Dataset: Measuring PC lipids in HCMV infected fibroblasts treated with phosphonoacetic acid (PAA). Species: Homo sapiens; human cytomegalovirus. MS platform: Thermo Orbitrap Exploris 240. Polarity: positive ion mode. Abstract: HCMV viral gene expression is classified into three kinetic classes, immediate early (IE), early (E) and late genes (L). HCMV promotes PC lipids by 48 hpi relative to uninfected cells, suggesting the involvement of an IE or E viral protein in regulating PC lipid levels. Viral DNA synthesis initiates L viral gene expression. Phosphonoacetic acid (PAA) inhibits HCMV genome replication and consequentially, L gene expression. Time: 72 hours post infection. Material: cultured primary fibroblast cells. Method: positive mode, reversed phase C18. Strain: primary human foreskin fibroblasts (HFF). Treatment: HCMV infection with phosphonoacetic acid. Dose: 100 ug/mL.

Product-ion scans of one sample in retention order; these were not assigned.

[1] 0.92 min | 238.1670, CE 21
mz:131.0855 int:177
mz:132.0890 int:250
mz:135.1156 int:59
mz:152.0029 int:60
mz:203.0851 int:389
mz:205.0955 int:61
mz:209.1959 int:63
mz:238.1667 int:999

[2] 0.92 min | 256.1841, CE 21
mz:89.0573 int:18
mz:124.1526 int:18
mz:130.1154 int:18
mz:133.9659 int:17
mz:134.9058 int:20
mz:193.9636 int:17
mz:194.0092 int:139
mz:256.1841 int:999

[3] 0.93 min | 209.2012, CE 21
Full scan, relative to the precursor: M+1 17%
mz:61.0470 int:23
mz:149.0231 int:44
mz:209.2012 int:999

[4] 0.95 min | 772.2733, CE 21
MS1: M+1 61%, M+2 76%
mz:177.7907 int:187
mz:202.0776 int:999
mz:444.3798 int:218
mz:506.0505 int:191
mz:552.4259 int:184
mz:691.4968 int:180
mz:772.2700 int:401

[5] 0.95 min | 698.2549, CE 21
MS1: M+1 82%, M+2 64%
mz:179.9622 int:157
mz:202.0778 int:999
mz:221.0845 int:363
mz:225.0423 int:247
mz:239.0945 int:442
mz:260.8053 int:147
mz:295.1032 int:379
mz:299.0624 int:198
mz:369.1234 int:217
mz:470.4345 int:171
mz:597.5804 int:161
mz:640.7994 int:170
mz:698.2556 int:986

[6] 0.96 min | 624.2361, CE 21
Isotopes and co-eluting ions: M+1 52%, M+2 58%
mz:79.8844 int:185
mz:104.0451 int:168
mz:129.0419 int:161
mz:202.0780 int:999
mz:203.0866 int:205
mz:239.0945 int:190
mz:295.1029 int:353
mz:313.1149 int:211
mz:624.2360 int:645

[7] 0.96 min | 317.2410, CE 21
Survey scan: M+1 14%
mz:59.9685 int:227
mz:102.1278 int:999
mz:103.0777 int:221
mz:110.9926 int:288
mz:125.0888 int:240
mz:138.8466 int:244
mz:203.0851 int:351

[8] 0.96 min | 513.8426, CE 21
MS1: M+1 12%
mz:57.5768 int:138
mz:92.1439 int:182
mz:108.6215 int:169
mz:118.6100 int:150
mz:147.4967 int:169
mz:202.0778 int:999
mz:414.1217 int:165
mz:458.3930 int:164

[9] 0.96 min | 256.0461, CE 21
mz:156.1420 int:72
mz:188.1254 int:83
mz:194.0095 int:616
mz:202.0781 int:452
mz:221.0009 int:89
mz:256.0461 int:999

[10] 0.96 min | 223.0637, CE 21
mz:149.0237 int:304
mz:202.0777 int:858
mz:205.9781 int:157
mz:223.0638 int:999

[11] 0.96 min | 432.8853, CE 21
mz:98.9842 int:308
mz:202.0780 int:999
mz:203.0827 int:161
mz:229.9064 int:118
mz:261.1589 int:138
mz:322.3974 int:137
mz:425.4860 int:143

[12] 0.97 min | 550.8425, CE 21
mz:77.0461 int:786
mz:94.0172 int:849
mz:97.9147 int:838
mz:106.0386 int:771
mz:203.0851 int:999
mz:357.1423 int:858

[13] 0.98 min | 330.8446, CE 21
mz:69.9817 int:169
mz:202.0776 int:999
mz:330.8451 int:377

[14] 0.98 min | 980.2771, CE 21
mz:177.0582 int:170
mz:202.0776 int:999
mz:299.0628 int:178
mz:375.2603 int:148
mz:500.3069 int:166
mz:980.2760 int:329

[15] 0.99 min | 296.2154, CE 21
mz:54.0587 int:69
mz:90.9767 int:262
mz:125.1075 int:201
mz:156.1315 int:88
mz:207.1861 int:586
mz:296.2153 int:999

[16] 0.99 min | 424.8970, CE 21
mz:65.9898 int:105
mz:115.9262 int:101
mz:158.9643 int:200
mz:185.1619 int:102
mz:203.0855 int:999
mz:238.8691 int:104
mz:382.2865 int:90
mz:406.3383 int:100
mz:424.8958 int:243

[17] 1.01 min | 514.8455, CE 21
mz:61.0215 int:979
mz:64.9630 int:880
mz:144.8997 int:898
mz:311.2303 int:879
mz:374.7006 int:999

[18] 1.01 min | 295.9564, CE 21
mz:54.0113 int:157
mz:90.9767 int:757
mz:125.1074 int:534
mz:158.2060 int:147
mz:207.1851 int:999
mz:221.1187 int:200

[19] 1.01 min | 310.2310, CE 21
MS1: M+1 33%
mz:53.0224 int:98
mz:57.0669 int:99
mz:125.1076 int:119
mz:126.8749 int:131
mz:164.0587 int:96
mz:203.0859 int:999
mz:207.1858 int:297
mz:310.2318 int:576

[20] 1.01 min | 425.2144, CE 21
mz:66.9517 int:217
mz:128.9691 int:166
mz:158.9641 int:571
mz:425.2139 int:999

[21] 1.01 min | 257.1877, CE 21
mz:53.0381 int:93
mz:83.0718 int:90
mz:105.9288 int:102
mz:184.8375 int:95
mz:215.7711 int:104
mz:257.1878 int:999

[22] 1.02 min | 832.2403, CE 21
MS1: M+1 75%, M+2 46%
mz:221.0841 int:96
mz:225.0438 int:61
mz:239.0945 int:85
mz:281.0498 int:67
mz:285.0110 int:43
mz:299.0611 int:189
mz:308.1847 int:42
mz:355.0697 int:485
mz:359.0286 int:110
mz:415.0356 int:78
mz:429.0876 int:64
mz:448.1510 int:43
mz:462.5620 int:43
mz:832.2401 int:999

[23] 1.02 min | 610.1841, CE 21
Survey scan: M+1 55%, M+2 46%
mz:191.9255 int:87
mz:204.9842 int:113
mz:221.0851 int:153
mz:239.0951 int:164
mz:281.0518 int:128
mz:285.0110 int:126
mz:299.0612 int:130
mz:322.2961 int:87
mz:355.0701 int:999
mz:400.9834 int:103
mz:428.7889 int:93
mz:553.0504 int:89
mz:610.1830 int:875

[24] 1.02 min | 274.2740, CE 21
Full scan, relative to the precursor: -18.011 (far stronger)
mz:52.7826 int:127
mz:72.4471 int:119
mz:85.2383 int:135
mz:93.9127 int:139
mz:102.2451 int:136
mz:113.5323 int:148
mz:121.4795 int:154
mz:178.7375 int:119
mz:189.4539 int:123
mz:196.0662 int:127
mz:197.3780 int:126
mz:204.5900 int:139
mz:274.2741 int:999

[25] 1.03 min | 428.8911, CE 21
mz:73.0468 int:158
mz:98.9840 int:167
mz:165.1976 int:128
mz:203.0860 int:999
mz:283.3315 int:167
mz:341.0178 int:194
mz:359.0281 int:558
mz:404.4550 int:143
mz:428.8906 int:183

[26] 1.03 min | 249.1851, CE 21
mz:75.9988 int:133
mz:104.9015 int:123
mz:104.9664 int:132
mz:114.8541 int:112
mz:156.0584 int:128
mz:201.2243 int:119
mz:203.0855 int:999
mz:218.1287 int:144
mz:249.1844 int:716

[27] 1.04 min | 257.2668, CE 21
mz:113.9548 int:71
mz:119.0102 int:64
mz:195.0123 int:88
mz:203.0857 int:510
mz:257.2668 int:999

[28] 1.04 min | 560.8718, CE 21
mz:80.9921 int:690
mz:89.9288 int:641
mz:156.1457 int:726
mz:158.9641 int:999
mz:199.8666 int:614
mz:226.0136 int:628
mz:375.3645 int:700
mz:459.6738 int:717

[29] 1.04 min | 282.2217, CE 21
mz:61.9403 int:205
mz:87.9931 int:192
mz:90.9769 int:573
mz:161.1936 int:208
mz:172.8508 int:192
mz:282.2223 int:999

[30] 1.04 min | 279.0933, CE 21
mz:57.0700 int:93
mz:58.0771 int:64
mz:90.9487 int:66
mz:149.0234 int:999
mz:167.0339 int:222
mz:174.1592 int:82
mz:251.0702 int:83
mz:279.0925 int:513

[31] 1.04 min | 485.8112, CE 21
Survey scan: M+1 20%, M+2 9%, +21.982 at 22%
mz:75.0463 int:475
mz:82.0504 int:416
mz:83.0238 int:420
mz:90.0573 int:450
mz:154.1117 int:441
mz:163.9257 int:430
mz:231.0807 int:431
mz:290.2169 int:436
mz:356.9883 int:432
mz:416.8915 int:531
mz:446.7299 int:423
mz:453.7846 int:533
mz:471.7947 int:999

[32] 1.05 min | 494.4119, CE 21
mz:54.5810 int:999
mz:76.4414 int:883
mz:128.5044 int:863
mz:224.6449 int:851
mz:277.1100 int:908
mz:341.8152 int:959
mz:420.5307 int:896
mz:461.7706 int:937

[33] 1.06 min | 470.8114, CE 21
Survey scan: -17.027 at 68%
mz:58.9353 int:938
mz:96.8556 int:872
mz:105.1211 int:999
mz:141.1611 int:876
mz:328.8873 int:944

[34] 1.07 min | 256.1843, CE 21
mz:55.0080 int:16
mz:185.9349 int:16
mz:194.0091 int:116
mz:256.1842 int:999

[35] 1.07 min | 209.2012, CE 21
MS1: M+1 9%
mz:51.9781 int:23
mz:65.0484 int:23
mz:75.0159 int:24
mz:114.9728 int:24
mz:130.8238 int:23
mz:149.0233 int:38
mz:179.1962 int:21
mz:181.9891 int:21
mz:191.0574 int:22
mz:209.2012 int:999

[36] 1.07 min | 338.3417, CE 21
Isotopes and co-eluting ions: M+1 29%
mz:95.9061 int:101
mz:142.1161 int:100
mz:145.1207 int:98
mz:212.9456 int:95
mz:223.1082 int:104
mz:338.3416 int:999

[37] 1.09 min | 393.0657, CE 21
mz:71.0855 int:233
mz:72.0564 int:145
mz:79.9474 int:146
mz:149.0233 int:461
mz:150.0269 int:222
mz:178.9719 int:139
mz:203.0855 int:999
mz:277.8948 int:165
mz:369.0053 int:155
mz:393.0667 int:472

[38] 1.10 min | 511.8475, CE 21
mz:161.2082 int:885
mz:188.9700 int:999
mz:398.2925 int:985
mz:404.7126 int:924

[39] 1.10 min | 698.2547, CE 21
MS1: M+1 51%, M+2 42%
mz:186.9416 int:223
mz:208.2239 int:185
mz:221.0845 int:447
mz:239.0953 int:467
mz:295.1033 int:336
mz:299.0627 int:196
mz:369.1212 int:260
mz:438.0583 int:217
mz:487.9027 int:197
mz:698.2541 int:999

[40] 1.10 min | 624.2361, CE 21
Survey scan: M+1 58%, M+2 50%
mz:77.9080 int:393
mz:111.0227 int:356
mz:133.1214 int:371
mz:221.0847 int:526
mz:239.0950 int:869
mz:295.1040 int:663
mz:369.1214 int:805
mz:379.4584 int:372
mz:624.2351 int:999

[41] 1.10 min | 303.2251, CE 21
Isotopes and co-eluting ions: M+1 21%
mz:89.9116 int:151
mz:102.1277 int:484
mz:156.9841 int:151
mz:203.0857 int:999
mz:217.9533 int:148

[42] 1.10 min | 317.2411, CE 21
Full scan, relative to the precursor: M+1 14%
mz:76.8907 int:236
mz:96.8856 int:215
mz:102.1277 int:999
mz:104.0508 int:240
mz:158.0747 int:200
mz:159.1190 int:242
mz:296.1380 int:238

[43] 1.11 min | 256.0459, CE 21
mz:65.0573 int:77
mz:82.9338 int:68
mz:84.9657 int:77
mz:173.1042 int:81
mz:188.0810 int:74
mz:194.0092 int:658
mz:203.0857 int:410
mz:256.0462 int:999

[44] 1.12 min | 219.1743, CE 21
mz:56.9795 int:44
mz:152.9174 int:38
mz:164.0924 int:40
mz:195.0478 int:59
mz:219.1741 int:999

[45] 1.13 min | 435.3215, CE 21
mz:91.0615 int:655
mz:99.0991 int:681
mz:151.1571 int:556
mz:162.0265 int:691
mz:185.8449 int:609
mz:196.9879 int:730
mz:202.0897 int:999
mz:430.7148 int:705

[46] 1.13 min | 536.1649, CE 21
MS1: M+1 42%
mz:104.9189 int:324
mz:155.0094 int:324
mz:172.9732 int:310
mz:248.1458 int:335
mz:272.7578 int:381
mz:299.0616 int:999
mz:335.3338 int:336
mz:353.9747 int:316
mz:369.8067 int:328
mz:536.1634 int:981

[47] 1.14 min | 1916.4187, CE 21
mz:151.7975 int:797
mz:153.7630 int:831
mz:167.2917 int:965
mz:182.8343 int:835
mz:299.0663 int:829
mz:367.6619 int:751
mz:405.8018 int:830
mz:610.5113 int:837
mz:624.1517 int:999
mz:977.0461 int:842
mz:1296.1554 int:839
mz:1644.7797 int:859
mz:1681.2290 int:822

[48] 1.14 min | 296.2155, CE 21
mz:90.9767 int:320
mz:125.1073 int:282
mz:126.9355 int:77
mz:207.1858 int:529
mz:224.1668 int:75
mz:272.7969 int:66
mz:296.2153 int:999

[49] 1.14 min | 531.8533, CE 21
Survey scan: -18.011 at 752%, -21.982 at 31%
mz:198.1413 int:181
mz:203.0854 int:999
mz:207.2389 int:188
mz:272.2323 int:177
mz:344.6629 int:166
mz:356.0183 int:162
mz:360.2722 int:206

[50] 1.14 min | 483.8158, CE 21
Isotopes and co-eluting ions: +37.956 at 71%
mz:61.0272 int:182
mz:165.1961 int:192
mz:203.0851 int:999
mz:242.1599 int:188

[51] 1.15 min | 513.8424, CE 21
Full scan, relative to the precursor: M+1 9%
mz:79.1009 int:716
mz:141.8143 int:753
mz:162.9667 int:764
mz:202.0654 int:999
mz:443.4434 int:714
mz:456.5254 int:714

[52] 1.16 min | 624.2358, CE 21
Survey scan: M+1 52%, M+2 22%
mz:114.8645 int:157
mz:121.0365 int:143
mz:167.8651 int:138
mz:202.0777 int:999
mz:203.0823 int:188
mz:213.8705 int:151
mz:220.8121 int:168
mz:300.7333 int:163
mz:492.8682 int:166
mz:599.0834 int:168

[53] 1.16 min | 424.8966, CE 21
mz:80.9486 int:188
mz:90.9768 int:146
mz:156.1376 int:191
mz:158.9641 int:532
mz:177.0069 int:160
mz:202.0776 int:999
mz:203.0820 int:165
mz:395.4089 int:148

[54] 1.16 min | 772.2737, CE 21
mz:202.0778 int:999
mz:203.0852 int:252
mz:221.0846 int:391
mz:358.7996 int:253
mz:499.7488 int:221
mz:523.2953 int:248
mz:725.4543 int:258
mz:772.2714 int:543

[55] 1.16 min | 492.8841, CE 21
mz:102.1276 int:999
mz:158.9640 int:93
mz:202.0775 int:418
mz:203.0814 int:120
mz:207.8766 int:73
mz:361.8541 int:81
mz:454.6525 int:76

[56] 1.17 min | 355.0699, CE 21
mz:59.9108 int:70
mz:73.0468 int:149
mz:190.1292 int:75
mz:202.0777 int:462
mz:203.0831 int:87
mz:285.0105 int:167
mz:355.0698 int:999

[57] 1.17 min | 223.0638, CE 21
mz:55.9045 int:134
mz:109.1152 int:148
mz:149.0234 int:283
mz:202.0777 int:984
mz:203.0855 int:152
mz:223.0634 int:999

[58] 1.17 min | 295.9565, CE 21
mz:80.9846 int:132
mz:81.9572 int:114
mz:90.9767 int:430
mz:125.1073 int:348
mz:202.0776 int:651
mz:207.1857 int:999
mz:295.9573 int:253

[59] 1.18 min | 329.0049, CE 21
mz:57.6808 int:141
mz:60.3508 int:131
mz:69.6074 int:132
mz:77.6284 int:179
mz:111.5545 int:152
mz:120.6968 int:151
mz:186.9526 int:157
mz:202.0778 int:999
mz:203.0849 int:182

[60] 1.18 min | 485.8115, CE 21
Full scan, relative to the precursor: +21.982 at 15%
mz:66.9387 int:126
mz:133.9866 int:126
mz:202.0777 int:999
mz:203.0845 int:195
mz:229.2770 int:145
mz:363.7897 int:214
mz:471.7943 int:403
mz:482.8723 int:171

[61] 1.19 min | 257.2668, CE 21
mz:51.9558 int:64
mz:62.0591 int:61
mz:117.9856 int:75
mz:184.1143 int:74
mz:202.0780 int:359
mz:257.2669 int:999

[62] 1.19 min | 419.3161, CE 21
mz:69.9226 int:770
mz:70.9024 int:778
mz:71.0858 int:789
mz:203.0858 int:879
mz:263.8921 int:999
mz:368.8791 int:811

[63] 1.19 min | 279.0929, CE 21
mz:57.0699 int:166
mz:80.9479 int:109
mz:118.8793 int:71
mz:149.0234 int:999
mz:167.0340 int:274
mz:202.0777 int:526
mz:203.0820 int:138
mz:279.0934 int:741

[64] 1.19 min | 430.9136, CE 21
mz:98.9843 int:216
mz:154.1146 int:160
mz:158.9642 int:326
mz:173.9998 int:150
mz:187.9545 int:184
mz:202.0779 int:999
mz:203.0845 int:156
mz:208.9530 int:257
mz:245.0515 int:157
mz:370.3171 int:152
mz:372.2276 int:155

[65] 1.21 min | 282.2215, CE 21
mz:90.9769 int:221
mz:93.1249 int:184
mz:119.9592 int:194
mz:156.9094 int:193
mz:214.0712 int:190
mz:282.2221 int:999

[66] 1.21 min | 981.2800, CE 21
mz:203.0854 int:999
mz:318.1353 int:175
mz:573.5781 int:166
mz:665.6329 int:190
mz:981.2800 int:208

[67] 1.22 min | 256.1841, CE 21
mz:88.0677 int:18
mz:89.9329 int:18
mz:103.1278 int:17
mz:106.0793 int:19
mz:112.0227 int:15
mz:129.1546 int:16
mz:142.0317 int:18
mz:194.0094 int:109
mz:199.9564 int:19
mz:203.0851 int:109
mz:254.0822 int:18
mz:256.1842 int:999

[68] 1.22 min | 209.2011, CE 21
mz:53.9140 int:20
mz:149.0226 int:24
mz:209.2011 int:999

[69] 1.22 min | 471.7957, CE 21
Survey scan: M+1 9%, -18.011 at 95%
mz:170.9975 int:174
mz:203.0852 int:999
mz:233.9047 int:152
mz:247.9920 int:154
mz:389.9015 int:151
mz:429.2946 int:161

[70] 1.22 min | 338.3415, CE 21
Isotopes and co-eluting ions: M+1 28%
mz:183.2132 int:123
mz:207.2533 int:109
mz:280.0424 int:130
mz:338.3410 int:999

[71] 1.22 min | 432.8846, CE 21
mz:53.0252 int:159
mz:60.0309 int:164
mz:98.9842 int:352
mz:104.1273 int:160
mz:120.9909 int:157
mz:155.1695 int:168
mz:203.0855 int:999
mz:273.1516 int:169
mz:432.8864 int:273

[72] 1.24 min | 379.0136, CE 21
mz:72.9668 int:158
mz:74.0275 int:196
mz:85.0469 int:151
mz:91.0638 int:160
mz:126.1707 int:165
mz:126.8300 int:154
mz:203.0852 int:999
mz:278.9263 int:204
mz:319.9660 int:251
mz:337.9751 int:519
mz:379.0141 int:632

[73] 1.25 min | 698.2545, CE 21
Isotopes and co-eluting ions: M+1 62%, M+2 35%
mz:104.0336 int:142
mz:136.0116 int:170
mz:203.0854 int:859
mz:221.0842 int:468
mz:225.0434 int:160
mz:238.8839 int:144
mz:239.0952 int:335
mz:294.6862 int:142
mz:295.1032 int:448
mz:328.7718 int:148
mz:369.1210 int:439
mz:439.0274 int:148
mz:564.3541 int:165
mz:698.2546 int:999

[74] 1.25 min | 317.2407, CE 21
mz:102.1278 int:485
mz:110.1087 int:145
mz:203.0853 int:999
mz:282.7186 int:168
mz:303.0462 int:156

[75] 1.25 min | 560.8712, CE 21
mz:99.9042 int:891
mz:99.9827 int:979
mz:131.8815 int:765
mz:141.1863 int:827
mz:143.1138 int:999
mz:232.0074 int:885
mz:301.8148 int:853
mz:418.2246 int:863

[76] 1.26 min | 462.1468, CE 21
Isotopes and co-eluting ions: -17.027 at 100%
mz:57.4675 int:942
mz:60.0733 int:999
mz:63.0324 int:752
mz:73.7494 int:731
mz:105.1114 int:744
mz:134.7353 int:802
mz:140.5762 int:887
mz:200.3716 int:710
mz:248.6445 int:829

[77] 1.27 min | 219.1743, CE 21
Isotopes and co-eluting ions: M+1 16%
mz:144.9523 int:41
mz:219.1743 int:999

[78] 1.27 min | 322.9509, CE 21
mz:54.9127 int:427
mz:78.0592 int:489
mz:143.0555 int:417
mz:178.1556 int:431
mz:215.8925 int:469
mz:218.8669 int:499
mz:280.9041 int:710
mz:281.9121 int:999
mz:302.1067 int:476
mz:322.9518 int:558

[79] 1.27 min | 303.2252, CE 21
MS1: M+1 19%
mz:102.1277 int:415
mz:140.9668 int:145
mz:181.9923 int:135
mz:203.0861 int:999
mz:207.9405 int:135
mz:210.1196 int:144

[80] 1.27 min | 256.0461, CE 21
mz:114.0469 int:74
mz:194.0091 int:483
mz:215.1493 int:70
mz:230.2523 int:87
mz:256.0461 int:999

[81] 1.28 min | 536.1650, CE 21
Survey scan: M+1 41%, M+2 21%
mz:86.0049 int:314
mz:160.8149 int:265
mz:212.0493 int:258
mz:299.0611 int:537
mz:370.2257 int:284
mz:415.0400 int:340
mz:461.7505 int:335
mz:536.1652 int:999

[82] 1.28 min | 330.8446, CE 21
mz:95.0591 int:437
mz:100.0997 int:450
mz:127.9447 int:491
mz:248.8796 int:470
mz:280.0295 int:424
mz:330.8446 int:999

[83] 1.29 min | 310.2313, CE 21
mz:55.9877 int:161
mz:68.0205 int:173
mz:90.9766 int:173
mz:99.0694 int:214
mz:125.1074 int:230
mz:189.1209 int:183
mz:203.0858 int:999
mz:207.1856 int:490
mz:291.6909 int:183
mz:293.3574 int:199
mz:310.2319 int:924

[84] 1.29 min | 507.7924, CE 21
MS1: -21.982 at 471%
mz:67.9581 int:170
mz:82.9072 int:191
mz:89.0053 int:148
mz:94.0906 int:158
mz:159.7986 int:194
mz:159.8882 int:155
mz:203.0860 int:999
mz:378.9909 int:184
mz:380.1848 int:232
mz:448.4023 int:159

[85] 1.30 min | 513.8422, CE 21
mz:157.8365 int:217
mz:203.0856 int:999
mz:333.7576 int:185
mz:348.2437 int:185
mz:492.3994 int:175
mz:494.0444 int:170

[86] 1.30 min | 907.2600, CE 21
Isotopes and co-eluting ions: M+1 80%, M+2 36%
mz:145.9852 int:193
mz:151.1112 int:187
mz:175.0824 int:190
mz:203.0855 int:999
mz:674.5958 int:248
mz:717.7450 int:213

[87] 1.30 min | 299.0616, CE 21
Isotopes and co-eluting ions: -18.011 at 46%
mz:69.0774 int:174
mz:75.8865 int:163
mz:203.0851 int:999

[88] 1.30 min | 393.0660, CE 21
mz:107.0983 int:323
mz:121.8955 int:357
mz:123.9344 int:305
mz:138.8625 int:314
mz:149.0233 int:999
mz:150.0270 int:491
mz:222.2151 int:354
mz:248.9143 int:483
mz:393.0670 int:714

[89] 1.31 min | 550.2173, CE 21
mz:101.0819 int:963
mz:220.0950 int:999
mz:412.2523 int:918

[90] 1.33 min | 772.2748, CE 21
mz:92.0378 int:123
mz:134.9188 int:153
mz:152.0066 int:137
mz:203.0854 int:999
mz:228.0650 int:141
mz:234.0920 int:179
mz:279.2972 int:156
mz:726.3095 int:157
mz:732.6575 int:161
mz:772.2775 int:393

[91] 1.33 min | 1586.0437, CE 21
mz:159.9632 int:834
mz:202.0899 int:999
mz:259.4471 int:718
mz:415.1497 int:763
mz:487.8124 int:831
mz:868.4534 int:845
mz:1162.5499 int:936
mz:1309.5397 int:813
